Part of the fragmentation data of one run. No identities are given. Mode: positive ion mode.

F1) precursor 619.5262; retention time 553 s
(119.091, 92) (124.118, 75) (137.928, 71) (155.011, 75) (226.945, 135) (238.137, 92) (258.157, 85) (264.271, 73) (270.250, 80) (292.261, 87) (387.659, 83) (492.466, 75) (494.491, 1000) (495.491, 632) (496.493, 163) (544.254, 76) (549.365, 90) (556.146, 78)

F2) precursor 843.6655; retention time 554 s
(108.957, 206) (114.894, 206) (184.071, 701) (226.943, 252) (304.124, 238) (374.232, 201) (430.916, 290) (431.906, 248) (433.364, 224) (562.512, 514) (704.484, 304) (754.523, 220) (756.557, 210) (782.594, 206) (783.535, 206) (784.574, 477) (841.654, 285) (843.653, 1000)

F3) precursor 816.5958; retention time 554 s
(58.028, 63) (117.073, 85) (120.092, 93) (146.986, 66) (184.073, 1000) (184.213, 77) (185.074, 96) (279.191, 69) (332.259, 66) (405.309, 72) (405.482, 88) (631.515, 72) (748.411, 81) (755.561, 72) (758.508, 75) (760.532, 118) (814.629, 88) (814.650, 69)

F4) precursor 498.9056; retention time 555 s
(90.978, 135) (131.860, 166) (142.174, 154) (158.963, 1000) (159.964, 170) (161.036, 124) (213.239, 189) (226.950, 664) (232.123, 154) (247.171, 151) (251.120, 189) (327.314, 135) (431.217, 158) (459.253, 151) (464.493, 127) (480.450, 151) (482.847, 247) (496.344, 162)

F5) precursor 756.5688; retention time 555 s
(155.809, 104) (168.077, 96) (168.956, 91) (169.085, 183) (184.073, 1000) (184.140, 89) (185.074, 129) (186.078, 168) (196.071, 143) (226.952, 114) (361.277, 107) (364.283, 94) (366.309, 87) (399.230, 86) (558.324, 91) (695.495, 86) (754.587, 94) (756.558, 117)

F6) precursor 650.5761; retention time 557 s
(148.009, 156) (221.229, 167) (226.949, 312) (229.189, 159) (238.253, 163) (277.150, 159) (311.931, 188) (343.393, 159) (368.409, 152) (515.422, 163) (524.493, 167) (530.490, 228) (532.453, 156) (557.487, 177) (576.468, 159) (578.437, 163) (648.510, 163) (650.567, 1000)

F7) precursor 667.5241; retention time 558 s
(98.095, 344) (127.132, 427) (163.145, 405) (172.117, 443) (203.183, 344) (241.210, 336) (311.291, 336) (349.282, 351) (357.256, 405) (478.821, 359) (510.474, 336) (511.326, 328) (528.479, 1000) (529.488, 947) (540.520, 351) (558.502, 351) (614.442, 435) (665.506, 656)

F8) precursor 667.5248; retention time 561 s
(107.084, 300) (123.943, 319) (130.007, 337) (131.084, 319) (158.966, 288) (162.030, 281) (226.952, 294) (281.124, 294) (406.106, 281) (528.474, 1000) (529.477, 481) (530.484, 387) (534.493, 469) (539.535, 400) (540.481, 500) (540.566, 300) (541.468, 300) (665.498, 481)

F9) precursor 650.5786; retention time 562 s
(148.012, 1000) (235.135, 384) (242.919, 457) (243.930, 262) (305.141, 226) (330.892, 238) (378.136, 311) (399.250, 311) (433.294, 274) (500.790, 226) (528.480, 378) (547.493, 226) (571.328, 244) (585.242, 226) (601.594, 250) (611.415, 250) (647.558, 219) (648.456, 262)

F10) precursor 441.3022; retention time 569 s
(137.058, 356) (171.007, 348) (177.090, 313) (184.065, 400) (186.219, 339) (193.080, 409) (217.040, 426) (221.277, 313) (227.081, 374) (301.121, 435) (315.156, 409) (371.168, 391) (385.212, 356) (421.220, 313) (422.266, 330) (439.231, 348) (439.319, 391) (441.298, 1000)

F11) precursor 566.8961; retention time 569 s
(130.157, 105) (158.963, 411) (192.953, 105) (226.951, 1000) (228.002, 96) (255.226, 119) (256.263, 103) (263.086, 91) (300.280, 115) (311.294, 105) (312.334, 131) (328.323, 96) (390.834, 107) (461.819, 107) (532.363, 110) (552.443, 91) (563.843, 140) (564.372, 100)

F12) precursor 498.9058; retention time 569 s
(59.892, 140) (69.995, 117) (101.948, 102) (149.006, 165) (158.963, 1000) (226.951, 625) (227.950, 149) (252.902, 98) (311.298, 130) (341.870, 102) (363.169, 149) (408.227, 95) (464.478, 111) (465.486, 121) (469.239, 136) (496.341, 121) (497.254, 108) (497.338, 187)

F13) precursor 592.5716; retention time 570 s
(184.075, 161) (226.940, 110) (255.213, 128) (263.212, 118) (283.261, 333) (283.301, 133) (284.269, 123) (336.328, 374) (336.394, 105) (361.870, 120) (362.919, 100) (390.854, 118) (421.163, 103) (504.407, 103) (509.786, 113) (589.895, 108) (590.378, 113) (592.565, 1000)

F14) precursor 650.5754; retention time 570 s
(124.087, 228) (126.091, 244) (148.013, 223) (226.950, 357) (235.087, 238) (242.104, 212) (242.923, 254) (256.970, 212) (308.242, 228) (340.313, 290) (351.294, 212) (361.314, 233) (362.930, 275) (508.516, 218) (528.525, 228) (613.483, 238) (648.569, 321) (650.570, 1000)

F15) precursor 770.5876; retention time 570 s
(184.073, 1000) (226.951, 337) (294.932, 105) (362.928, 246) (362.979, 85) (430.919, 124) (563.533, 219) (564.522, 121) (585.550, 88) (707.499, 199) (708.497, 162) (709.514, 280) (710.510, 88) (711.513, 85) (766.578, 124) (767.566, 171) (768.587, 342) (770.576, 869)

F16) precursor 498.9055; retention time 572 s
(90.977, 198) (158.962, 994) (226.952, 1000) (226.991, 169) (254.863, 203) (298.923, 215) (300.893, 221) (304.863, 192) (334.081, 250) (349.112, 267) (350.708, 215) (359.252, 192) (435.139, 209) (442.305, 262) (443.337, 186) (456.322, 233) (465.515, 198) (472.484, 192)

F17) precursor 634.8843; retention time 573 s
(135.081, 82) (158.964, 194) (161.110, 90) (218.117, 82) (226.950, 1000) (227.954, 88) (231.218, 94) (264.271, 90) (282.277, 84) (294.938, 88) (362.929, 168) (439.235, 88) (478.352, 92) (491.487, 90) (507.897, 112) (595.317, 118) (596.930, 112) (631.455, 114)

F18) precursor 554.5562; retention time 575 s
(251.234, 157) (255.228, 149) (270.273, 284) (271.283, 289) (283.259, 978) (284.297, 234) (285.295, 209) (288.283, 138) (297.281, 168) (311.293, 1000) (311.813, 154) (312.296, 314) (351.228, 287) (352.228, 146) (518.833, 176) (551.633, 185) (552.339, 160) (552.544, 223)

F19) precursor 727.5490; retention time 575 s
(120.969, 343) (146.983, 168) (164.008, 384) (184.071, 176) (226.957, 232) (255.210, 189) (340.297, 154) (390.869, 146) (561.523, 333) (572.503, 1000) (573.504, 311) (679.227, 162) (681.481, 141) (681.545, 249) (683.473, 157) (724.517, 173) (725.415, 170) (725.529, 165)

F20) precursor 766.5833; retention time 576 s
(146.981, 177) (168.080, 301) (184.072, 1000) (207.996, 399) (226.951, 727) (294.941, 165) (362.923, 406) (374.300, 133) (389.304, 379) (390.304, 246) (405.293, 197) (561.517, 244) (578.561, 170) (707.498, 672) (708.509, 126) (709.514, 414) (710.514, 246) (763.551, 236)

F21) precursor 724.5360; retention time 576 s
(121.103, 169) (156.048, 169) (164.006, 318) (165.007, 188) (177.161, 247) (184.073, 390) (251.240, 270) (269.143, 175) (315.186, 175) (387.271, 172) (446.390, 172) (471.368, 166) (495.936, 172) (572.502, 1000) (573.505, 325) (585.537, 224) (681.482, 968) (682.483, 318)

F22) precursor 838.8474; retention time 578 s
(108.091, 177) (184.073, 1000) (226.951, 253) (226.991, 161) (362.927, 358) (430.916, 456) (455.340, 174) (498.893, 301) (568.901, 152) (692.180, 155) (707.512, 146) (718.501, 177) (767.567, 158) (768.587, 218) (771.514, 184) (777.499, 146) (779.548, 193) (783.508, 146)

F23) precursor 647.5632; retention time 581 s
(110.101, 404) (118.088, 331) (139.110, 338) (158.967, 574) (189.036, 323) (340.275, 346) (349.197, 338) (362.045, 441) (363.167, 427) (378.189, 368) (415.345, 338) (477.294, 375) (549.546, 375) (585.357, 478) (586.382, 404) (645.475, 427) (645.541, 412) (647.557, 1000)

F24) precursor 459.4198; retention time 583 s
(120.961, 600) (147.116, 680) (159.968, 480) (183.070, 747) (203.906, 347) (287.149, 413) (331.074, 400) (339.421, 387) (342.270, 333) (383.900, 427) (399.214, 427) (403.321, 373) (416.363, 373) (432.333, 613) (457.298, 520) (457.332, 373) (457.394, 480) (459.413, 1000)

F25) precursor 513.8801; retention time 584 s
(158.958, 246) (226.949, 468) (242.927, 181) (253.145, 281) (265.102, 263) (283.256, 211) (307.672, 275) (311.005, 187) (335.209, 222) (362.917, 199) (391.333, 228) (463.491, 322) (470.344, 257) (471.416, 269) (510.557, 211) (511.322, 322) (511.366, 240) (513.875, 1000)

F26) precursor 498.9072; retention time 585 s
(57.042, 264) (108.089, 192) (136.993, 156) (158.965, 1000) (159.991, 163) (174.116, 207) (195.100, 159) (226.952, 659) (229.976, 170) (268.276, 228) (283.260, 167) (415.406, 203) (420.448, 170) (426.263, 141) (443.312, 181) (455.374, 145) (465.497, 174) (496.322, 214)

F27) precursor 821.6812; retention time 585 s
(178.110, 86) (184.073, 1000) (186.083, 81) (226.949, 128) (235.132, 89) (377.262, 92) (430.933, 89) (434.926, 98) (674.802, 91) (733.517, 92) (741.486, 91) (742.497, 89) (759.530, 178) (760.530, 136) (763.513, 133) (818.635, 175) (819.619, 145) (819.682, 119)

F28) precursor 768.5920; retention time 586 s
(146.977, 374) (184.071, 723) (207.997, 366) (226.951, 1000) (294.940, 274) (362.927, 288) (389.302, 534) (405.298, 687) (430.915, 374) (431.913, 242) (583.496, 317) (628.521, 224) (707.489, 641) (708.509, 555) (709.508, 342) (710.515, 285) (766.571, 591) (768.582, 381)

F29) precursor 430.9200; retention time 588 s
(90.972, 259) (136.135, 349) (158.963, 1000) (177.168, 337) (184.110, 175) (226.950, 590) (227.954, 223) (269.133, 259) (287.048, 205) (287.166, 271) (311.290, 217) (312.298, 175) (329.162, 211) (389.274, 205) (415.272, 235) (416.404, 211) (429.171, 193) (429.286, 199)

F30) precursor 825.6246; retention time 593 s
(158.963, 103) (181.998, 116) (184.073, 358) (185.075, 157) (226.988, 112) (362.930, 103) (403.284, 135) (576.483, 105) (627.343, 112) (636.944, 99) (667.742, 107) (741.496, 97) (757.468, 112) (763.520, 99) (770.536, 170) (770.593, 97) (823.711, 99) (825.617, 1000)

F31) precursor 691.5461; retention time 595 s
(144.018, 269) (156.053, 286) (167.063, 253) (167.980, 275) (178.030, 264) (219.131, 286) (226.953, 599) (272.258, 258) (518.490, 687) (522.522, 253) (536.500, 643) (537.507, 659) (538.519, 412) (558.484, 258) (633.469, 275) (638.444, 1000) (639.459, 258) (689.443, 401)

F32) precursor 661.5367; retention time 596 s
(168.096, 414) (184.132, 406) (202.178, 423) (226.949, 432) (240.262, 396) (280.262, 441) (502.495, 775) (503.519, 577) (520.508, 613) (521.507, 802) (529.781, 423) (590.544, 549) (594.487, 406) (658.608, 640) (658.648, 757) (659.479, 1000) (659.540, 549) (659.600, 685)

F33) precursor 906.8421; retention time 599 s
(107.968, 271) (152.103, 278) (171.824, 247) (216.926, 241) (226.955, 519) (233.173, 321) (362.924, 463) (430.916, 1000) (566.877, 451) (576.316, 247) (579.687, 241) (599.439, 259) (634.877, 247) (692.814, 278) (701.519, 247) (768.573, 247) (842.579, 247) (876.680, 271)

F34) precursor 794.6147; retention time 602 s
(158.967, 59) (183.060, 63) (184.072, 1000) (185.075, 119) (212.969, 61) (226.952, 59) (266.192, 67) (305.295, 59) (371.095, 68) (403.278, 57) (405.292, 63) (612.522, 60) (729.542, 64) (731.509, 60) (733.506, 94) (734.506, 86) (735.521, 100) (791.552, 75)

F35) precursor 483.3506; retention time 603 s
(105.066, 570) (123.043, 542) (158.958, 625) (193.083, 625) (200.017, 708) (201.048, 528) (211.025, 528) (211.115, 653) (219.055, 556) (241.912, 528) (253.107, 542) (343.187, 570) (343.265, 611) (371.164, 778) (423.238, 528) (481.263, 1000) (481.310, 667) (481.344, 625)

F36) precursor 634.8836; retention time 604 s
(113.026, 51) (118.000, 62) (158.965, 115) (169.913, 50) (226.951, 1000) (227.950, 57) (238.127, 51) (283.273, 55) (312.129, 52) (362.921, 154) (363.926, 75) (375.166, 58) (382.366, 55) (405.301, 56) (474.435, 52) (495.103, 55) (561.364, 51) (632.458, 63)

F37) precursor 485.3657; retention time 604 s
(59.040, 420) (123.037, 400) (173.053, 440) (188.041, 400) (200.952, 490) (216.915, 410) (219.061, 1000) (251.114, 470) (258.313, 470) (266.110, 470) (319.185, 430) (331.153, 420) (375.213, 370) (417.362, 470) (429.249, 460) (443.340, 430) (473.084, 470) (482.370, 420)

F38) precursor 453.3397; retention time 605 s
(111.126, 287) (178.123, 268) (187.035, 1000) (188.037, 388) (200.203, 287) (237.103, 318) (238.140, 280) (275.164, 312) (279.159, 318) (306.145, 369) (350.301, 369) (358.155, 293) (363.273, 325) (373.212, 433) (374.223, 287) (385.156, 306) (389.175, 306) (451.101, 293)

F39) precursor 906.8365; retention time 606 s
(140.057, 215) (144.106, 211) (187.145, 239) (190.238, 220) (226.950, 655) (362.926, 560) (430.914, 1000) (430.969, 340) (431.917, 531) (447.307, 258) (477.303, 244) (498.899, 775) (569.484, 215) (620.342, 215) (621.413, 302) (637.847, 325) (768.587, 354) (776.577, 225)

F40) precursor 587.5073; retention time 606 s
(149.013, 360) (226.952, 615) (243.939, 317) (284.294, 994) (312.320, 546) (313.339, 472) (369.769, 329) (397.280, 342) (499.485, 516) (500.484, 373) (526.535, 317) (562.712, 397) (569.508, 360) (585.359, 348) (585.421, 466) (585.490, 478) (585.547, 329) (587.509, 1000)

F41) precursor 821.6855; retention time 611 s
(137.137, 143) (175.144, 134) (184.074, 1000) (204.085, 239) (226.946, 149) (269.130, 131) (313.329, 140) (383.203, 131) (385.168, 143) (538.354, 137) (622.495, 149) (708.571, 140) (759.530, 166) (781.509, 155) (818.598, 236) (819.533, 140) (819.600, 303) (821.674, 134)

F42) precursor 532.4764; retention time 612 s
(192.934, 243) (250.170, 243) (257.266, 372) (263.137, 236) (267.114, 257) (283.257, 311) (298.933, 297) (325.055, 304) (404.229, 250) (419.230, 277) (432.061, 304) (434.077, 318) (445.283, 297) (529.361, 257) (529.403, 263) (529.455, 419) (530.457, 574) (532.469, 1000)

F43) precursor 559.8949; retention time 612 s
(115.071, 559) (151.072, 422) (159.965, 520) (216.927, 431) (218.919, 951) (226.964, 500) (286.173, 588) (321.251, 471) (330.894, 431) (375.248, 480) (424.295, 500) (461.366, 402) (489.443, 412) (531.202, 490) (543.438, 451) (557.359, 667) (557.485, 588) (559.891, 1000)

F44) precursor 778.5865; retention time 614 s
(158.966, 153) (178.109, 177) (184.072, 687) (202.823, 157) (279.254, 160) (387.288, 1000) (388.290, 347) (477.424, 213) (508.886, 160) (596.563, 247) (597.561, 257) (614.572, 163) (615.547, 170) (644.531, 160) (647.564, 253) (711.504, 237) (721.509, 253) (723.500, 213)

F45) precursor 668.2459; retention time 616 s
(158.964, 1000) (197.119, 272) (226.951, 824) (233.172, 287) (268.966, 272) (273.171, 353) (417.370, 360) (430.906, 331) (431.911, 279) (502.923, 353) (504.865, 346) (589.410, 346) (601.509, 309) (603.369, 294) (622.465, 338) (624.476, 368) (664.917, 316) (665.655, 279)

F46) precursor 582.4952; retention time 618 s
(145.113, 402) (158.956, 412) (158.983, 402) (222.907, 490) (226.950, 1000) (243.944, 598) (283.256, 431) (284.295, 824) (299.149, 510) (311.317, 500) (327.231, 422) (330.904, 402) (343.124, 431) (358.305, 471) (445.370, 598) (550.540, 431) (568.530, 814) (580.500, 520)

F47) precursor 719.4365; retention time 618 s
(111.122, 394) (152.120, 425) (226.950, 756) (242.085, 386) (242.923, 685) (265.251, 386) (294.944, 386) (430.900, 394) (497.278, 551) (564.460, 646) (565.473, 575) (566.479, 410) (634.888, 378) (647.561, 449) (648.560, 1000) (649.556, 417) (662.455, 827) (681.466, 457)

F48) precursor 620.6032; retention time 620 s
(104.108, 264) (158.963, 184) (179.066, 236) (216.925, 212) (217.782, 212) (226.947, 373) (311.293, 599) (312.300, 193) (336.327, 995) (336.351, 330) (337.329, 486) (362.933, 189) (455.382, 203) (463.320, 189) (555.409, 189) (575.381, 193) (618.421, 241) (620.598, 1000)

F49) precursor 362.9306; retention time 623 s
(59.953, 197) (90.974, 316) (127.992, 273) (136.042, 367) (158.964, 1000) (159.968, 359) (201.844, 273) (207.123, 393) (226.952, 385) (261.041, 350) (301.296, 197) (303.153, 556) (303.219, 265) (361.215, 496)

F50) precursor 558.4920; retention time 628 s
(173.026, 65) (216.925, 82) (218.930, 60) (226.954, 107) (226.985, 63) (264.268, 57) (273.087, 62) (278.116, 58) (312.872, 66) (398.873, 60) (456.853, 57) (459.229, 60) (489.374, 101) (498.834, 70) (501.391, 68) (515.424, 58) (555.422, 57) (558.484, 1000)

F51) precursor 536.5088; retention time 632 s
(135.046, 427) (184.073, 456) (228.961, 495) (256.260, 437) (259.167, 427) (261.131, 515) (262.253, 1000) (262.918, 447) (263.192, 485) (263.258, 563) (275.157, 427) (298.919, 495) (335.089, 485) (361.105, 427) (445.345, 466) (495.312, 485) (533.318, 456) (534.355, 583)

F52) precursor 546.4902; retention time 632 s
(153.051, 140) (208.936, 157) (223.156, 143) (230.931, 134) (242.212, 140) (270.245, 134) (271.986, 155) (292.060, 143) (307.152, 128) (405.318, 125) (457.437, 187) (489.279, 131) (491.781, 187) (516.435, 128) (543.442, 143) (543.487, 128) (544.387, 143) (546.487, 1000)

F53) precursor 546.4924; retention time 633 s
(149.129, 115) (151.067, 103) (174.131, 132) (179.066, 144) (193.085, 125) (213.113, 137) (230.936, 108) (261.252, 98) (271.244, 98) (326.267, 103) (487.381, 115) (490.352, 115) (499.414, 100) (501.233, 108) (513.810, 105) (543.515, 149) (544.375, 108) (546.485, 1000)

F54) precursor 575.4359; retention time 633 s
(193.082, 208) (216.923, 199) (226.957, 191) (290.247, 199) (303.121, 263) (339.193, 259) (372.171, 216) (378.986, 199) (419.309, 208) (463.278, 297) (463.293, 195) (463.335, 216) (489.287, 208) (541.356, 250) (572.509, 1000) (573.320, 199) (573.513, 704) (573.577, 203)

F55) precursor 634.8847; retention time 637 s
(95.888, 61) (158.965, 181) (162.940, 49) (183.062, 50) (192.097, 49) (211.170, 59) (226.949, 1000) (227.958, 48) (229.969, 46) (265.271, 54) (277.207, 50) (294.941, 75) (298.918, 48) (305.183, 52) (362.924, 132) (380.277, 56) (542.479, 47) (585.386, 50)

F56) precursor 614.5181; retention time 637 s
(176.994, 98) (226.949, 100) (263.121, 104) (284.296, 231) (285.265, 123) (298.311, 100) (302.288, 102) (306.250, 112) (311.297, 96) (312.333, 96) (328.326, 231) (415.398, 100) (546.377, 102) (569.395, 214) (612.591, 954) (612.697, 129) (612.911, 139) (614.510, 1000)

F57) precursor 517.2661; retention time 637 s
(106.950, 238) (107.981, 197) (158.959, 188) (200.952, 175) (226.955, 448) (240.917, 188) (277.172, 197) (295.107, 170) (307.198, 179) (364.143, 184) (383.126, 184) (392.298, 170) (416.416, 184) (488.205, 197) (515.247, 211) (515.306, 211) (515.459, 179) (517.260, 1000)

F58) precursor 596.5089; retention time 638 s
(85.974, 181) (95.033, 181) (149.093, 239) (158.963, 188) (174.954, 155) (183.116, 152) (192.023, 152) (226.954, 184) (283.261, 392) (284.266, 262) (285.272, 249) (338.340, 447) (339.352, 291) (339.399, 207) (384.150, 155) (457.324, 172) (555.376, 188) (594.578, 1000)

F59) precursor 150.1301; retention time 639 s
(103.053, 173) (106.061, 181) (107.075, 252) (119.064, 370) (122.059, 425) (132.079, 197) (133.076, 677) (134.093, 662) (134.153, 118) (135.104, 1000) (150.127, 181)

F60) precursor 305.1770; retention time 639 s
(119.078, 911) (152.992, 1000) (212.229, 644)

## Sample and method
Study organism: Bryozoan and Tunicates
Mass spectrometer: maXis
Preparation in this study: Invertebrate extracts analysed by UPLC-MS/MS on a maXis instrument.
Study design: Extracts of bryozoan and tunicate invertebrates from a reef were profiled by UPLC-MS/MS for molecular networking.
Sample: method: UPLC-MS/MS, maXis; material: invertebrate extract (bryozoan or tunicate)
Study: Moorea Reef Invertebrate Interactions UPLC MS/MS
Accession: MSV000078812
